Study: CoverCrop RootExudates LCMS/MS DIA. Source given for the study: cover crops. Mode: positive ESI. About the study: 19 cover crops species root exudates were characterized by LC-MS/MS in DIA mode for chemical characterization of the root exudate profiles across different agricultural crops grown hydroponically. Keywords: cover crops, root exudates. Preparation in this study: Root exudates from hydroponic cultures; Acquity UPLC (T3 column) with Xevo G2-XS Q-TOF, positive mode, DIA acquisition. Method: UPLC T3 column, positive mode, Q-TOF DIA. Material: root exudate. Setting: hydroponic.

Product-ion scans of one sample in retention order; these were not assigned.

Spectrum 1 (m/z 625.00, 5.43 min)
INTENSE (> 40 %): 83.0606; 165.1390; 247.2176; 375.2357; 493.2986 | MODERATE (10–40 %): 112.1124; 114.0916; 248.2206; 494.2794; 533.1700

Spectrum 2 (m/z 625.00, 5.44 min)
INTENSE (> 40 %): 83.0607; 165.1387; 247.2171; 375.2354; 493.2983 | MODERATE (10–40 %): 112.1124; 114.0916; 389.2148; 494.2809; 533.1692

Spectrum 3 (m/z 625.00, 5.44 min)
INTENSE (> 40 %): 247.2170; 375.2351; 493.2979 | MODERATE (10–40 %): 83.0605; 112.1122; 114.0916; 165.1388; 376.2391; 389.2147; 494.2887

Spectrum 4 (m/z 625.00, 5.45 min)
INTENSE (> 40 %): 247.2176; 375.2356; 493.2985 | MODERATE (10–40 %): 83.0607; 112.1124; 114.0918; 165.1389; 376.2395; 389.2148; 494.2971

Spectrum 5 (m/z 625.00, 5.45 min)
INTENSE (> 40 %): 375.2353; 493.2981 | MODERATE (10–40 %): 100.1125; 112.1123; 114.0916; 241.1226; 247.2171; 376.2393; 389.2149; 494.2997

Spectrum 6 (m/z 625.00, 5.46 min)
INTENSE (> 40 %): 241.1229; 375.2357; 493.2986 | MODERATE (10–40 %): 100.1125; 112.1124; 114.0919; 147.0806; 340.2285; 376.2397; 389.2153

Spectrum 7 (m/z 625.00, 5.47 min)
INTENSE (> 40 %): 241.1228; 375.2356 | MODERATE (10–40 %): 100.1124; 112.1125; 114.0918; 147.0806; 242.1268; 340.2281; 389.2151; 493.2988

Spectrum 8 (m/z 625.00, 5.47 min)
INTENSE (> 40 %): 241.1229; 375.2355 | MODERATE (10–40 %): 100.1124; 112.1123; 114.0916; 147.0807; 242.1266; 340.2278; 389.2149; 493.2985

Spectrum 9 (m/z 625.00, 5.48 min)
INTENSE (> 40 %): 241.1227; 375.2356 | MODERATE (10–40 %): 100.1126; 112.1126; 114.0918; 147.0807; 242.1264; 340.2280; 389.2148; 493.2987

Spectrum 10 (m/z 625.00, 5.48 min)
INTENSE (> 40 %): 241.1227; 375.2354; 389.2147; 493.2982 | MODERATE (10–40 %): 100.1124; 112.1124; 114.0918; 147.0809; 242.1263; 340.2282

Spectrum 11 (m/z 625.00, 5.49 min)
INTENSE (> 40 %): 241.1227; 375.2351; 389.2146; 493.2977 | MODERATE (10–40 %): 100.1123; 112.1121; 114.0916; 147.0808; 210.1490; 376.2390

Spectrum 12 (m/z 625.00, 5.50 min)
INTENSE (> 40 %): 112.1124; 375.2356; 389.2147; 493.2983 | MODERATE (10–40 %): 114.0916; 210.1497; 241.1231; 289.2278; 376.2384; 537.3246

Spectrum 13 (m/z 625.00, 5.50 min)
INTENSE (> 40 %): 112.1124; 375.2356; 389.2151; 493.2988 | MODERATE (10–40 %): 114.0917; 189.1387; 289.2283; 376.2393; 516.2817; 537.3250

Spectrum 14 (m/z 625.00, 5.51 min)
INTENSE (> 40 %): 112.1125; 375.2355; 389.2149; 493.2983; 516.2823 | MODERATE (10–40 %): 114.0916; 289.2274; 376.2395; 516.7838; 537.3246

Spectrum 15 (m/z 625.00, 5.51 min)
INTENSE (> 40 %): 112.1126; 114.0916; 375.2359; 389.2149; 516.2828 | MODERATE (10–40 %): 289.2283; 433.2406; 493.2990; 516.7842; 537.3246

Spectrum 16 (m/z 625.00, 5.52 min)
INTENSE (> 40 %): 112.1125; 114.0920; 375.2358; 389.2151; 516.2823; 537.3250 | MODERATE (10–40 %): 433.2419; 493.2986; 516.7842; 531.3885

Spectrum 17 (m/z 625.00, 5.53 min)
INTENSE (> 40 %): 112.1125; 114.0917; 375.2355; 389.2151; 531.3879; 537.3248 | MODERATE (10–40 %): 419.2616; 493.2983; 516.2823; 547.1852

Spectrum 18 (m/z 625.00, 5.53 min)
INTENSE (> 40 %): 112.1124; 114.0916; 375.2352; 389.2147; 419.2614; 531.3873; 537.3244 | MODERATE (10–40 %): 433.2419; 493.2972; 577.3923

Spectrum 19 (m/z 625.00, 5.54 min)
INTENSE (> 40 %): 112.1124; 114.0918; 375.2358; 389.2150; 419.2620; 537.3249; 564.3622 | MODERATE (10–40 %): 210.1497; 531.3876; 577.3937

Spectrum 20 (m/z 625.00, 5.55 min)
INTENSE (> 40 %): 112.1123; 375.2357; 389.2149; 419.2619; 537.3246; 564.3621 | MODERATE (10–40 %): 114.0918; 210.1492; 464.3102; 577.3929

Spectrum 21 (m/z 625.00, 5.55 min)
INTENSE (> 40 %): 112.1121; 375.2353; 419.2613; 537.3243 | MODERATE (10–40 %): 114.0919; 210.1488; 389.2145; 420.2651; 564.3615; 577.3931

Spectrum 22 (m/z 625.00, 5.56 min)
INTENSE (> 40 %): 112.1124; 419.2616; 537.3243 | MODERATE (10–40 %): 114.0917; 375.2356; 389.2147; 391.1731; 420.2651; 564.3617; 577.3931

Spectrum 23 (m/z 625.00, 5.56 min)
INTENSE (> 40 %): 419.2617; 537.3247 | MODERATE (10–40 %): 112.1125; 114.0917; 375.2358; 389.2147; 391.1733; 420.2654; 531.3882; 564.3623

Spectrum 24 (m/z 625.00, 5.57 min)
INTENSE (> 40 %): 419.2613 | MODERATE (10–40 %): 112.1123; 114.0918; 375.2354; 389.2145; 391.1729; 420.2650; 531.3879; 537.3242; 538.3242

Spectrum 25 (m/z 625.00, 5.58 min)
INTENSE (> 40 %): 419.2615 | MODERATE (10–40 %): 112.1125; 114.0917; 375.2361; 420.2650; 509.4062; 531.3878; 532.3910; 537.3246; 538.3160

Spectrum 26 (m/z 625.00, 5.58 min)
INTENSE (> 40 %): 419.2615 | MODERATE (10–40 %): 112.1124; 114.0916; 420.2648; 509.4059; 531.3879; 532.3905; 537.3245; 538.3063 | FAINT (≤ 10 %): 433.2405

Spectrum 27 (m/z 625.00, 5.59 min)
INTENSE (> 40 %): 419.2613 | MODERATE (10–40 %): 112.1122; 114.0916; 420.2646; 531.3876; 537.3241; 538.3010 | FAINT (≤ 10 %): 433.2408; 509.4057; 538.7964

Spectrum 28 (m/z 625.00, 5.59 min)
INTENSE (> 40 %): 419.2618 | MODERATE (10–40 %): 112.1124; 114.0917; 420.2653; 433.2414; 531.3880; 537.3244; 538.3000; 538.7970; 563.1794

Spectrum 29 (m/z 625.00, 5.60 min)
INTENSE (> 40 %): 419.2616 | MODERATE (10–40 %): 112.1123; 114.0917; 420.2647; 433.2405; 505.3724; 537.3241; 538.2999; 538.7975; 563.1800

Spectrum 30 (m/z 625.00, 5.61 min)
INTENSE (> 40 %): 419.2614 | MODERATE (10–40 %): 112.1123; 114.0917; 420.2649; 433.2404; 505.3725; 537.3245; 538.3038; 563.1801 | FAINT (≤ 10 %): 207.0658

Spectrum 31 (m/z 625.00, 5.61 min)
INTENSE (> 40 %): 419.2617 | MODERATE (10–40 %): 112.1124; 114.0917; 149.0239; 420.2653; 423.3618; 433.2411; 505.3723; 537.3253; 563.1797

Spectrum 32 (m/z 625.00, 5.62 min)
INTENSE (> 40 %): 419.2614 | MODERATE (10–40 %): 112.1122; 114.0915; 207.0656; 265.1072; 420.2651; 423.3620; 433.2415; 505.3718; 537.3240

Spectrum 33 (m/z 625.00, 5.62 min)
INTENSE (> 40 %): 419.2613 | MODERATE (10–40 %): 112.1122; 114.0914; 207.0653; 265.1079; 420.2646; 423.3622; 433.2409; 479.1526; 537.3244

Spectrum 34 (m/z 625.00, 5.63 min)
INTENSE (> 40 %): 419.2614 | MODERATE (10–40 %): 112.1124; 114.0913; 149.0235; 207.0655; 265.1076; 420.2649; 433.2408; 479.1522; 537.3234

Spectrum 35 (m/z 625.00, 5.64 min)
INTENSE (> 40 %): 419.2617 | MODERATE (10–40 %): 112.1125; 114.0919; 149.0239; 207.0660; 265.1076; 420.2649; 433.2412; 479.1525; 537.3248

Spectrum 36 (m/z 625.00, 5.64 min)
INTENSE (> 40 %): 419.2618 | MODERATE (10–40 %): 112.1124; 114.0918; 265.1081; 420.2651; 433.2415; 479.1536; 537.3246; 564.3621; 581.3515

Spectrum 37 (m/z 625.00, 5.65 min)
INTENSE (> 40 %): 419.2612 | MODERATE (10–40 %): 112.1122; 114.0916; 207.0654; 265.1072; 420.2646; 433.2406; 479.1519; 564.3611; 581.3499

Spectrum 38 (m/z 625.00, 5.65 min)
INTENSE (> 40 %): 419.2615 | MODERATE (10–40 %): 112.1124; 114.0916; 207.0656; 265.1075; 420.2652; 433.2404; 479.1528; 564.3617; 581.3499

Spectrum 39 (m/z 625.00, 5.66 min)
INTENSE (> 40 %): 419.2614 | MODERATE (10–40 %): 112.1124; 114.0914; 149.0237; 265.1073; 420.2643; 433.2407; 479.1522; 564.3615; 581.3499

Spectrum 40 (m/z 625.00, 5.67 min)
INTENSE (> 40 %): 419.2612 | MODERATE (10–40 %): 112.1124; 114.0917; 265.1076; 420.2646; 433.2405; 463.2875; 479.1524; 560.3085; 581.3502

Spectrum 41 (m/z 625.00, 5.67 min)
INTENSE (> 40 %): 419.2611; 560.3073 | MODERATE (10–40 %): 112.1124; 114.0918; 149.0235; 265.1078; 433.2409; 463.2868; 479.1522; 581.3502

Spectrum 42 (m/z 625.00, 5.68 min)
INTENSE (> 40 %): 419.2614; 463.2877 | MODERATE (10–40 %): 112.1124; 114.0915; 149.0236; 433.2412; 479.1527; 531.3878; 560.3084; 581.3503

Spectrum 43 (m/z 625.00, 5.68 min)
INTENSE (> 40 %): 112.1122; 419.2614; 433.2407; 463.2876; 531.3870 | MODERATE (10–40 %): 114.0916; 149.0235; 265.1073; 479.1521; 581.3501

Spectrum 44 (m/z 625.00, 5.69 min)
INTENSE (> 40 %): 112.1125; 419.2615; 463.2879; 531.3879 | MODERATE (10–40 %): 114.0916; 149.0236; 433.2411; 464.2909; 479.1526; 581.3503

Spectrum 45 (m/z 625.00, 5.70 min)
INTENSE (> 40 %): 419.2615; 463.2878 | MODERATE (10–40 %): 112.1124; 114.0916; 149.0238; 433.2415; 464.2914; 479.1529; 531.3875; 581.3502

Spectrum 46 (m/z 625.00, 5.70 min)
INTENSE (> 40 %): 419.2615; 463.2878 | MODERATE (10–40 %): 112.1125; 114.0917; 265.1077; 433.2409; 464.2916; 479.1531; 531.3879; 581.3512

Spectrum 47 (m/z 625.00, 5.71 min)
INTENSE (> 40 %): 463.2876 | MODERATE (10–40 %): 112.1123; 114.0915; 265.1078; 419.2615; 433.2411; 464.2911; 477.2671; 479.1525; 581.3503

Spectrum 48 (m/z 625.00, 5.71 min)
INTENSE (> 40 %): 463.2877 | MODERATE (10–40 %): 112.1122; 114.0914; 265.1078; 419.2617; 433.2412; 464.2913; 479.1530; 577.3937; 581.3497

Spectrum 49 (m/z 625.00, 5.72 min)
INTENSE (> 40 %): 463.2875 | MODERATE (10–40 %): 112.1124; 114.0916; 419.2615; 464.2910; 477.2663; 577.3936; 581.3503 | FAINT (≤ 10 %): 433.2410; 479.1529

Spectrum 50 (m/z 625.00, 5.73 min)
INTENSE (> 40 %): 463.2874 | MODERATE (10–40 %): 112.1124; 114.0914; 276.1021; 419.2617; 464.2915; 477.2669; 577.3933; 581.3496 | FAINT (≤ 10 %): 479.1531

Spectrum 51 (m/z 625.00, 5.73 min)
INTENSE (> 40 %): 463.2872 | MODERATE (10–40 %): 112.1124; 114.0916; 234.1124; 276.1020; 419.2608; 464.2905; 477.2672; 577.3923; 581.3490

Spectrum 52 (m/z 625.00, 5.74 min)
INTENSE (> 40 %): 463.2872 | MODERATE (10–40 %): 112.1123; 114.0915; 149.0235; 419.2607; 464.2908; 477.2667; 577.3925; 581.3495; 582.3241

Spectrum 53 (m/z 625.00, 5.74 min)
INTENSE (> 40 %): 463.2870 | MODERATE (10–40 %): 112.1122; 114.0914; 149.0235; 419.2609; 464.2906; 477.2663; 582.3228; 582.8223 | FAINT (≤ 10 %): 581.3491

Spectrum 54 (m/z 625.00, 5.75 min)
INTENSE (> 40 %): 463.2872 | MODERATE (10–40 %): 112.1122; 114.0915; 149.0234; 305.2584; 464.2910; 477.2658; 582.3229; 582.8230; 618.4553

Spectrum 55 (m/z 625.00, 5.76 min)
INTENSE (> 40 %): 463.2873 | MODERATE (10–40 %): 112.1123; 114.0918; 149.0235; 305.2579; 464.2914; 477.2667; 582.3235; 618.4556 | FAINT (≤ 10 %): 315.1781

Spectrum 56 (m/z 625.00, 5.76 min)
INTENSE (> 40 %): 463.2873 | MODERATE (10–40 %): 112.1123; 114.0917; 149.0238; 305.2592; 315.1782; 464.2911; 477.2668; 593.1893; 618.4557

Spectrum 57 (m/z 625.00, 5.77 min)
INTENSE (> 40 %): 463.2870 | MODERATE (10–40 %): 112.1123; 114.0916; 149.0234; 315.1780; 447.1997; 464.2914; 477.2664; 593.1898; 618.4556

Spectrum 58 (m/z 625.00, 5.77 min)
INTENSE (> 40 %): 463.2876 | MODERATE (10–40 %): 112.1123; 114.0914; 149.0235; 315.1779; 447.2001; 464.2917; 477.2670; 593.1906 | FAINT (≤ 10 %): 618.4564

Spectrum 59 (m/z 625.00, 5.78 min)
INTENSE (> 40 %): 463.2875 | MODERATE (10–40 %): 112.1124; 114.0918; 315.1780; 447.1992; 464.2909; 477.2668; 593.1899 | FAINT (≤ 10 %): 149.0233; 521.2928

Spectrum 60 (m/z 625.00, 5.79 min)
INTENSE (> 40 %): 463.2874 | MODERATE (10–40 %): 112.1123; 114.0916; 315.1778; 447.1993; 464.2910; 477.2670; 521.2934 | FAINT (≤ 10 %): 149.0238; 229.0479

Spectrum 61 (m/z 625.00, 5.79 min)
INTENSE (> 40 %): 463.2876 | MODERATE (10–40 %): 112.1122; 114.0917; 315.1781; 447.1992; 464.2911; 477.2671; 507.3142; 521.2924 | FAINT (≤ 10 %): 448.2036

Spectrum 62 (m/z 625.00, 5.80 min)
INTENSE (> 40 %): 447.1992; 463.2881 | MODERATE (10–40 %): 112.1124; 114.0917; 315.1785; 464.2921; 477.2670; 507.3143; 521.2931 | FAINT (≤ 10 %): 448.2034

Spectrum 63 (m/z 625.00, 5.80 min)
INTENSE (> 40 %): 463.2879; 507.3143 | MODERATE (10–40 %): 112.1124; 114.0918; 221.0926; 303.2073; 315.1780; 447.1993; 464.2909; 477.2672

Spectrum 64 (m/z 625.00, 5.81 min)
INTENSE (> 40 %): 463.2877; 507.3140 | MODERATE (10–40 %): 112.1125; 114.0919; 221.0925; 303.2075; 447.1996; 464.2913; 477.2673; 604.3351

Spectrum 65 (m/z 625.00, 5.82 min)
INTENSE (> 40 %): 112.1124; 463.2877; 507.3142 | MODERATE (10–40 %): 114.0916; 221.0921; 221.1289; 303.2073; 464.2918; 477.2677; 604.3345

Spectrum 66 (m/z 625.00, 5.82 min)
INTENSE (> 40 %): 112.1125; 463.2879; 507.3141 | MODERATE (10–40 %): 114.0918; 303.2079; 464.2914; 477.2671; 508.3175; 604.3346; 604.8359

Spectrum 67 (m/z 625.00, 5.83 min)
INTENSE (> 40 %): 112.1124; 463.2875; 507.3141 | MODERATE (10–40 %): 114.0917; 303.2072; 464.2916; 477.2669; 508.3171; 521.2930; 604.3355

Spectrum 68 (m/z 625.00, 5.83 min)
INTENSE (> 40 %): 463.2877; 507.3139 | MODERATE (10–40 %): 112.1123; 114.0915; 149.0240; 464.2910; 477.2672; 508.3178; 521.2932; 607.2060

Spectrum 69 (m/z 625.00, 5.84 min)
INTENSE (> 40 %): 463.2878; 507.3142 | MODERATE (10–40 %): 112.1125; 114.0917; 149.0238; 207.0658; 477.2668; 508.3181; 521.2937; 607.2065

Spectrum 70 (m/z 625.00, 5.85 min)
INTENSE (> 40 %): 463.2878; 507.3141 | MODERATE (10–40 %): 112.1125; 114.0917; 149.0238; 398.1927; 404.3267; 508.3173; 521.2938; 607.2063

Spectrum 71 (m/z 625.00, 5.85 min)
INTENSE (> 40 %): 398.1922; 507.3136 | MODERATE (10–40 %): 112.1124; 114.0916; 149.0235; 207.0658; 216.1383; 463.2878; 508.3171; 521.2936

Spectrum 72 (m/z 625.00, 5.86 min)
INTENSE (> 40 %): 398.1921; 507.3139 | MODERATE (10–40 %): 112.1122; 114.0917; 149.0237; 207.0660; 216.1383; 463.2877; 508.3178; 521.2933

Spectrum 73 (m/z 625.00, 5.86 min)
INTENSE (> 40 %): 507.3140 | MODERATE (10–40 %): 112.1123; 114.0915; 149.0236; 398.1923; 463.2875; 508.3179; 521.2932 | FAINT (≤ 10 %): 207.0663; 454.3514

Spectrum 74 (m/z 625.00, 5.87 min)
INTENSE (> 40 %): 507.3139 | MODERATE (10–40 %): 112.1124; 114.0916; 149.0235; 398.1929; 463.2874; 508.3173; 521.2927 | FAINT (≤ 10 %): 207.0661; 487.1638

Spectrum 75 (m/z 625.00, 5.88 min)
INTENSE (> 40 %): 507.3138 | MODERATE (10–40 %): 97.0761; 112.1125; 114.0919; 149.0235; 261.2328; 359.2047; 463.2873; 508.3177; 521.2930

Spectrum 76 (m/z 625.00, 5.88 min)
INTENSE (> 40 %): 261.2332; 507.3140 | MODERATE (10–40 %): 97.0762; 112.1123; 114.0915; 149.0236; 179.1544; 359.2042; 463.2876; 508.3175

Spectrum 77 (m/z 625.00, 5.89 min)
INTENSE (> 40 %): 97.0762; 261.2328; 507.3136 | MODERATE (10–40 %): 112.1122; 114.0915; 149.0234; 179.1542; 262.2359; 359.2042; 508.3176

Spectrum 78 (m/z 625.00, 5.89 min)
INTENSE (> 40 %): 97.0762; 179.1546; 261.2328; 507.3136 | MODERATE (10–40 %): 112.1123; 149.0236; 262.2360; 359.2039; 508.3168; 521.2926

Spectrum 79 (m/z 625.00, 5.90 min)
INTENSE (> 40 %): 97.0764; 179.1546; 261.2329; 507.3138 | MODERATE (10–40 %): 112.1124; 114.0918; 262.2361; 359.2043; 508.3175; 521.2933

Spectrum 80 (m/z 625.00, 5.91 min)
INTENSE (> 40 %): 97.0763; 261.2330; 507.3139 | MODERATE (10–40 %): 112.1125; 114.0917; 179.1546; 262.2363; 359.2041; 508.3172; 521.2928

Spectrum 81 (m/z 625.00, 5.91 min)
INTENSE (> 40 %): 97.0763; 261.2328; 507.3138 | MODERATE (10–40 %): 112.1124; 149.0235; 179.1546; 262.2363; 359.2043; 508.3174; 551.3400

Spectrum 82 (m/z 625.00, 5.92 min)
INTENSE (> 40 %): 261.2328; 507.3141 | MODERATE (10–40 %): 97.0762; 112.1124; 149.0236; 179.1544; 359.2043; 508.3174; 551.3403; 623.2010

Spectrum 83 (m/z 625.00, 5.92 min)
INTENSE (> 40 %): 507.3139 | MODERATE (10–40 %): 112.1123; 114.0919; 149.0234; 261.2329; 359.2045; 508.3174; 521.2933; 551.3398; 623.2006

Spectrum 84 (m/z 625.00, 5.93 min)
INTENSE (> 40 %): 507.3140; 551.3397 | MODERATE (10–40 %): 112.1121; 114.0915; 149.0235; 359.2038; 508.3172; 521.2928; 557.1625; 623.2006

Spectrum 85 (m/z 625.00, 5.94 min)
INTENSE (> 40 %): 112.1125; 507.3140; 551.3402 | MODERATE (10–40 %): 114.0917; 149.0239; 359.2045; 508.3170; 521.2936; 557.1631; 623.2009

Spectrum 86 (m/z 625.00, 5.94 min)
INTENSE (> 40 %): 112.1123; 507.3141; 551.3403; 557.1635 | MODERATE (10–40 %): 114.0919; 149.0236; 359.2043; 508.3174; 521.2933; 552.3434

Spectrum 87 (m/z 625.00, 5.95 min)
INTENSE (> 40 %): 112.1123; 507.3138; 551.3399; 557.1629 | MODERATE (10–40 %): 114.0917; 149.0232; 359.2037; 508.3165; 521.2930; 552.3432

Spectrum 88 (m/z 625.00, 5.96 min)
INTENSE (> 40 %): 112.1125; 507.3137; 551.3400; 557.1627 | MODERATE (10–40 %): 114.0917; 149.0235; 359.2043; 389.2513; 508.3164; 552.3428

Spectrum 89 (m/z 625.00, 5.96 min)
INTENSE (> 40 %): 112.1125; 507.3139; 551.3398 | MODERATE (10–40 %): 114.0919; 149.0239; 207.0655; 359.2041; 389.2513; 552.3433; 557.1631

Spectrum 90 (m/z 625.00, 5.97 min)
INTENSE (> 40 %): 112.1123; 507.3139; 551.3399 | MODERATE (10–40 %): 114.0918; 149.0235; 207.0658; 359.2039; 389.2511; 503.2260; 552.3429

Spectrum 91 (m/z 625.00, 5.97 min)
INTENSE (> 40 %): 112.1123; 507.3145; 551.3398 | MODERATE (10–40 %): 114.0914; 149.0236; 359.2041; 389.2509; 491.1526; 503.2258; 552.3425

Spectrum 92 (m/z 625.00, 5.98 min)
INTENSE (> 40 %): 551.3397 | MODERATE (10–40 %): 112.1125; 114.0914; 149.0236; 359.2042; 389.2509; 491.1519; 503.2255; 507.3145; 552.3431

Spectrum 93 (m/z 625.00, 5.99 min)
INTENSE (> 40 %): 389.2509; 503.2251; 551.3399 | MODERATE (10–40 %): 112.1125; 114.0917; 149.0235; 359.2043; 507.3143; 552.3430; 565.3184

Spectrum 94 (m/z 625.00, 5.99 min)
INTENSE (> 40 %): 389.2505; 503.2247; 551.3396 | MODERATE (10–40 %): 112.1123; 114.0916; 359.2040; 504.2284; 507.3131; 552.3428; 565.3187

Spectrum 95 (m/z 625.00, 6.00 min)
INTENSE (> 40 %): 389.2505; 503.2250; 551.3391 | MODERATE (10–40 %): 112.1122; 114.0917; 149.0233; 359.2035; 403.2302; 507.3132; 552.3424

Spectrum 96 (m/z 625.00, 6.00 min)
INTENSE (> 40 %): 389.2507; 503.2251; 551.3394 | MODERATE (10–40 %): 112.1124; 149.0235; 359.2038; 390.2540; 403.2299; 507.3138; 552.3431

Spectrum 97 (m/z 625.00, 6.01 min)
INTENSE (> 40 %): 389.2505; 551.3391 | MODERATE (10–40 %): 112.1123; 149.0235; 359.2037; 390.2540; 403.2298; 503.2250; 507.3128; 552.3422

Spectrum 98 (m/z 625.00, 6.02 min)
INTENSE (> 40 %): 389.2505; 551.3392 | MODERATE (10–40 %): 112.1123; 114.0916; 149.0235; 390.2537; 403.2299; 408.3096; 552.3422; 565.3187

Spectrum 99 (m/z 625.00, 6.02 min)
INTENSE (> 40 %): 389.2505; 551.3395 | MODERATE (10–40 %): 112.1122; 149.0233; 390.2542; 403.2298; 408.3102; 552.3430; 565.3186; 595.3654

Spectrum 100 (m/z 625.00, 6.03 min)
INTENSE (> 40 %): 389.2505; 408.3101; 551.3394 | MODERATE (10–40 %): 112.1123; 149.0231; 390.2542; 403.2295; 409.3138; 552.3425; 595.3654

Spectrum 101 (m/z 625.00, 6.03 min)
INTENSE (> 40 %): 389.2507; 408.3106; 551.3397 | MODERATE (10–40 %): 112.1122; 390.2541; 403.2302; 409.3139; 552.3430; 595.3654; 601.1884

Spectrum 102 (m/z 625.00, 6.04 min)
INTENSE (> 40 %): 389.2507; 551.3398; 601.1889 | MODERATE (10–40 %): 112.1124; 390.2546; 403.2301; 408.3103; 552.3427; 595.3656; 602.1927

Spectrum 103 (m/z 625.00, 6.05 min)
INTENSE (> 40 %): 389.2506; 601.1884 | MODERATE (10–40 %): 112.1122; 390.2542; 403.2301; 408.3103; 551.3395; 595.3657; 602.1918 | FAINT (≤ 10 %): 552.3428

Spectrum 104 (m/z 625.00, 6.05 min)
INTENSE (> 40 %): 389.2509; 601.1890 | MODERATE (10–40 %): 112.1125; 390.2547; 403.2304; 551.3399; 595.3665; 602.1926 | FAINT (≤ 10 %): 149.0237; 552.3436

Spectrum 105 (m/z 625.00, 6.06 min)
INTENSE (> 40 %): 389.2508; 601.1887 | MODERATE (10–40 %): 112.1123; 390.2541; 403.2299; 551.3397; 595.3657; 602.1923 | FAINT (≤ 10 %): 149.0237; 603.1948

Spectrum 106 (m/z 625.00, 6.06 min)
INTENSE (> 40 %): 389.2501; 601.1878 | MODERATE (10–40 %): 112.1121; 390.2539; 403.2294; 551.3390; 595.3649; 602.1914 | FAINT (≤ 10 %): 149.0233; 603.1945

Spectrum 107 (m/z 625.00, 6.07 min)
INTENSE (> 40 %): 389.2506; 601.1882 | MODERATE (10–40 %): 112.1123; 149.0236; 390.2541; 403.2302; 551.3397; 595.3654; 602.1923 | FAINT (≤ 10 %): 596.3693

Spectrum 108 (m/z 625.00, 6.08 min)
INTENSE (> 40 %): 389.2505; 595.3653; 601.1882 | MODERATE (10–40 %): 112.1123; 149.0236; 390.2545; 403.2300; 551.3391; 596.3690; 602.1917

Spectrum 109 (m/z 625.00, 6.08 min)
INTENSE (> 40 %): 389.2505; 595.3655; 601.1886 | MODERATE (10–40 %): 112.1124; 114.0913; 390.2540; 403.2299; 433.2765; 551.3396; 596.3693

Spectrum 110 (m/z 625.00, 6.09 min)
INTENSE (> 40 %): 389.2506; 403.2299; 595.3654 | MODERATE (10–40 %): 112.1123; 114.0914; 390.2539; 433.2763; 551.3396; 596.3693; 601.1888

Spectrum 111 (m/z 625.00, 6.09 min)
INTENSE (> 40 %): 112.1123; 389.2506; 403.2301; 595.3657 | MODERATE (10–40 %): 114.0916; 345.0868; 390.2538; 433.2772; 551.3389; 596.3693

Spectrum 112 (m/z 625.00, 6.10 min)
INTENSE (> 40 %): 112.1123; 389.2505; 403.2301; 433.2771; 595.3657 | MODERATE (10–40 %): 114.0915; 345.0871; 390.2539; 551.3391; 596.3689

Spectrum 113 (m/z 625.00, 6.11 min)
INTENSE (> 40 %): 112.1122; 345.0868; 389.2505; 403.2298; 433.2773; 595.3663 | MODERATE (10–40 %): 114.0916; 551.3397; 596.3683; 619.4405

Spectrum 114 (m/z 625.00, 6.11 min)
INTENSE (> 40 %): 112.1123; 345.0872; 389.2502; 403.2299; 433.2770; 595.3654; 619.4392 | MODERATE (10–40 %): 114.0915; 551.3392; 596.3695

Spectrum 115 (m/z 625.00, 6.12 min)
INTENSE (> 40 %): 112.1123; 403.2299; 433.2766; 595.3655; 619.4395 | MODERATE (10–40 %): 114.0915; 345.0866; 389.2510; 551.3392; 596.3691

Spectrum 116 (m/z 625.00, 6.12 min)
INTENSE (> 40 %): 112.1124; 403.2299; 433.2766; 595.3654 | MODERATE (10–40 %): 389.2502; 434.2806; 447.2556; 506.3556; 596.3683; 619.4391

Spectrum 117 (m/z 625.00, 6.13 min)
INTENSE (> 40 %): 112.1123; 403.2299; 433.2769; 595.3660 | MODERATE (10–40 %): 114.0920; 389.2501; 434.2803; 447.2556; 506.3557; 596.3688

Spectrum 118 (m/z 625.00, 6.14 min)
INTENSE (> 40 %): 112.1121; 433.2769; 595.3658 | MODERATE (10–40 %): 114.0917; 403.2301; 434.2804; 447.2562; 455.3515; 506.3561; 596.3695
